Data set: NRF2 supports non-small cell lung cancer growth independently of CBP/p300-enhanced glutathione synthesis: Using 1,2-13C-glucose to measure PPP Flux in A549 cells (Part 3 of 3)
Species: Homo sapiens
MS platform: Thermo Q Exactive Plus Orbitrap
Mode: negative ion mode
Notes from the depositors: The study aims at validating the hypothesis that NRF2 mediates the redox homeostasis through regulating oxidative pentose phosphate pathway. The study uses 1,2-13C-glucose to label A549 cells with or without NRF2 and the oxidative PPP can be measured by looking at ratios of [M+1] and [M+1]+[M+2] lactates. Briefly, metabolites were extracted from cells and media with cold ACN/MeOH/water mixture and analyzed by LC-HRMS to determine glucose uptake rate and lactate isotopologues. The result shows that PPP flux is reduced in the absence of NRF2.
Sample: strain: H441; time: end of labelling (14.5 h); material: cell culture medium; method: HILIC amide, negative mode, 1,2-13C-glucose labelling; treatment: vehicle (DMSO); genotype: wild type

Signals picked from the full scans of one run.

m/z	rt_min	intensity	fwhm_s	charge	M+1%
65.013	3.90	2.2e6	5	-	-
272.883	3.90	1.9e6	29	-	-
61.017	3.91	6.2e6	1	-	-
60.016	3.93	1.5e7	1	-	-
223.037	3.93	2.1e6	10	-	-
447.083	3.93	3.1e6	7	1	26
117.018	3.95	1.9e6	3	-	-
65.013	3.97	2.0e6	1	-	-
60.016	3.98	1.6e7	3	-	-
155.001	3.98	1.1e7	74	-	-
419.088	3.98	2.2e6	9	1	25
61.987	3.98	1.8e7	1	-	-
355.557	3.98	2.1e6	8	1	13
65.013	3.99	2.6e6	1	-	-
61.017	4.00	5.8e6	2	-	-
65.013	4.00	2.1e6	1	-	-
61.987	4.01	1.7e7	1	-	-
60.016	4.02	1.5e7	1	1	2
61.987	4.02	1.8e7	1	-	-
61.987	4.04	1.8e7	1	-	-
65.013	4.04	2.5e6	3	-	-
61.987	4.05	1.8e7	1	-	-
61.987	4.06	1.8e7	1	-	-
60.016	4.06	1.5e7	2	-	-
61.017	4.06	6.2e6	4	-	-
61.987	4.07	1.8e7	2	-	-
172.957	4.07	6.6e6	59	-	-
146.965	4.07	3.5e6	3	-	-
168.988	4.08	2.2e6	18	-	-
60.016	4.09	1.5e7	2	-	-
156.990	4.10	1.4e7	3	1	5
65.013	4.12	2.4e6	5	-	-
60.016	4.12	1.4e7	1	-	-
60.016	4.14	1.5e7	4	-	-
61.987	4.17	1.8e7	2	-	-
356.049	4.18	2.8e6	8	2	44
61.987	4.18	1.9e7	3	-	-
61.017	4.19	6.1e6	1	-	-
60.016	4.21	1.6e7	1	-	-
179.055	4.21	1.4e6	2	1	6
239.077	4.22	1.7e6	2	1	9
60.016	4.22	1.5e7	2	-	-
119.034	4.22	3.1e6	4	-	-
61.017	4.23	6.3e6	6	-	-
96.959	4.23	1.5e6	1	-	-
240.870	4.26	1.6e6	5	-	-
328.046	4.26	6.0e7	4	1	17
116.927	4.26	2.9e7	9	1	0
194.905	4.26	2.2e7	3	-	-
189.040	4.26	6.6e6	2	1	7
209.008	4.26	4.0e6	1	1	9
272.883	4.26	3.7e6	4	-	-
165.018	4.26	3.0e6	56	-	-
284.056	4.26	1.9e6	4	1	14
114.933	4.26	1.5e6	9	-	-
96.959	4.27	1.5e7	2	-	-
195.905	4.27	3.5e6	2	1	8
117.927	4.27	3.3e6	9	1	8
236.952	4.27	2.3e6	10	-	-
424.080	4.27	2.3e6	2	2	54
372.062	4.27	2.0e6	3	2	43
343.059	4.27	2.0e6	2	2	56
155.001	4.27	1.2e7	17	-	-
60.016	4.28	1.5e7	4	-	-
61.017	4.28	5.9e6	2	-	-
65.013	4.29	1.9e6	1	-	-
140.962	4.30	1.5e6	1	-	-
146.965	4.31	9.7e6	2	-	-
65.013	4.32	2.4e6	6	-	-
60.016	4.32	1.6e7	1	1	1
179.037	4.32	5.8e6	3	1	5
299.006	4.32	2.4e6	6	-	-
119.016	4.33	7.9e6	3	-	-
119.034	4.33	3.2e6	3	-	-
141.016	4.34	4.6e8	4	1	4
469.029	4.34	1.2e7	2	1	14
124.000	4.34	6.5e6	4	1	4
291.007	4.34	5.1e6	2	1	8
455.013	4.34	2.6e6	2	1	16
209.004	4.34	2.6e6	3	1	7
633.035	4.34	2.3e6	2	1	18
99.005	4.34	2.2e6	5	-	-
537.016	4.34	1.4e6	2	-	-
223.019	4.34	5.2e7	3	1	7
305.023	4.34	4.4e7	2	1	9
387.026	4.34	2.7e7	2	1	12
127.000	4.34	2.0e7	3	1	4
155.001	4.34	6.9e6	1	-	-
551.032	4.34	5.4e6	2	1	16
373.010	4.34	4.3e6	2	1	11
60.016	4.35	1.6e7	2	1	2
221.030	4.35	2.6e6	3	1	7
381.009	4.35	1.5e6	5	-	-
143.990	4.35	2.3e6	4	-	-
61.017	4.36	6.2e6	8	-	-
60.016	4.37	1.7e7	2	-	-
146.965	4.37	9.7e6	3	-	-
116.927	4.37	2.1e6	1	-	-
61.987	4.37	1.0e7	2	-	-
236.952	4.38	2.2e6	77	-	-
168.988	4.38	1.9e6	63	-	-
61.987	4.39	1.5e7	1	-	-
328.046	4.40	4.8e6	9	1	17
119.034	4.41	2.9e6	3	-	-
65.013	4.41	1.8e6	2	-	-
60.016	4.43	1.5e7	3	-	-
142.517	4.44	2.4e6	3	-	-
329.030	4.44	3.3e7	5	1	19
164.010	4.44	3.3e7	6	2	20
120.020	4.44	1.5e7	6	1	1
142.015	4.44	1.5e7	6	-	-
196.052	4.44	3.0e6	6	1	14
120.522	4.44	2.4e6	6	-	-
60.016	4.45	1.5e7	3	-	-
61.987	4.46	1.6e7	3	-	-
119.034	4.46	3.0e6	4	-	-
96.968	4.47	1.4e6	3	-	-
60.016	4.50	1.5e7	3	-	-
364.562	4.50	7.8e6	7	2	44
119.034	4.50	3.0e6	1	-	-
61.987	4.51	1.6e7	1	-	-
65.013	4.53	1.6e6	3	-	-
96.968	4.54	2.6e6	2	-	-
119.034	4.55	2.9e6	7	-	-
61.987	4.57	1.9e7	2	-	-
96.968	4.57	3.0e6	2	-	-
60.016	4.57	1.5e7	2	-	-
120.020	4.57	4.1e6	2	-	-
60.016	4.59	1.4e7	1	-	-
65.013	4.59	2.0e6	2	-	-
60.016	4.61	1.4e7	4	-	-
65.013	4.62	1.8e6	2	-	-
96.968	4.63	3.0e6	1	-	-
119.034	4.64	2.5e6	2	-	-
376.045	4.64	2.1e6	7	1	12
243.033	4.65	6.3e6	8	3	47
365.054	4.66	1.8e7	7	2	42
96.968	4.66	3.1e6	3	-	-
376.734	4.66	1.6e6	8	-	-
60.016	4.67	1.5e7	1	1	1
250.361	4.67	1.5e6	8	3	52
119.034	4.68	2.3e6	2	-	-
61.987	4.68	1.8e7	3	-	-
61.987	4.70	1.9e7	2	-	-
117.927	4.71	2.6e6	77	-	-
60.016	4.71	1.5e7	2	-	-
61.987	4.71	1.9e7	2	-	-
195.905	4.72	2.2e6	69	-	-
116.927	4.73	2.2e7	86	1	0
61.987	4.73	2.0e7	2	-	-
194.905	4.73	1.4e7	72	-	-
272.883	4.73	2.8e6	61	-	-
96.968	4.74	3.1e6	4	-	-
119.034	4.76	2.2e6	2	-	-
61.987	4.77	1.9e7	2	-	-
60.016	4.77	1.5e7	1	-	-
61.017	4.79	5.8e6	1	-	-
96.968	4.80	2.9e6	7	-	-
377.062	4.82	5.2e6	13	3	69
384.389	4.85	1.5e6	11	1	9
61.987	4.87	2.0e7	5	-	-
96.968	4.89	2.6e6	2	-	-
60.016	4.90	1.5e7	5	-	-
61.017	4.93	5.8e6	1	-	-
61.987	4.96	2.1e7	6	-	-
135.944	4.96	1.5e6	4	-	-
60.016	4.97	1.4e7	7	-	-
96.968	4.99	2.3e6	2	-	-
61.987	5.00	2.0e7	2	-	-
61.017	5.02	5.4e6	1	-	-
135.944	5.03	1.4e6	2	-	-
61.987	5.04	2.1e7	3	-	-
61.017	5.04	5.7e6	1	-	-
60.016	5.05	1.4e7	1	-	-
61.017	5.06	5.7e6	1	-	-
65.013	5.06	1.5e6	2	-	-
61.987	5.06	2.2e7	3	-	-
60.016	5.08	1.4e7	2	-	-
61.987	5.08	2.1e7	2	-	-
65.013	5.08	1.4e6	2	-	-
135.944	5.09	1.6e6	3	-	-
96.968	5.11	2.2e6	1	-	-
61.987	5.11	2.2e7	2	-	-
60.016	5.11	1.4e7	2	-	-
208.934	5.11	1.6e6	73	-	-
65.013	5.12	1.5e6	7	-	-
61.987	5.14	2.2e7	2	-	-
61.017	5.14	5.8e6	1	-	-
61.987	5.15	2.2e7	3	-	-
135.944	5.15	1.7e6	2	1	4
60.016	5.18	1.4e7	2	-	-
135.944	5.18	1.5e6	2	-	-
61.987	5.20	2.3e7	3	-	-
60.016	5.20	1.5e7	4	-	-
96.968	5.23	2.1e6	5	-	-
135.944	5.23	1.6e6	3	-	-
61.987	5.24	2.2e7	1	-	-
61.017	5.24	6.0e6	3	-	-
119.034	5.24	3.0e6	123	-	-
60.016	5.25	1.4e7	2	-	-
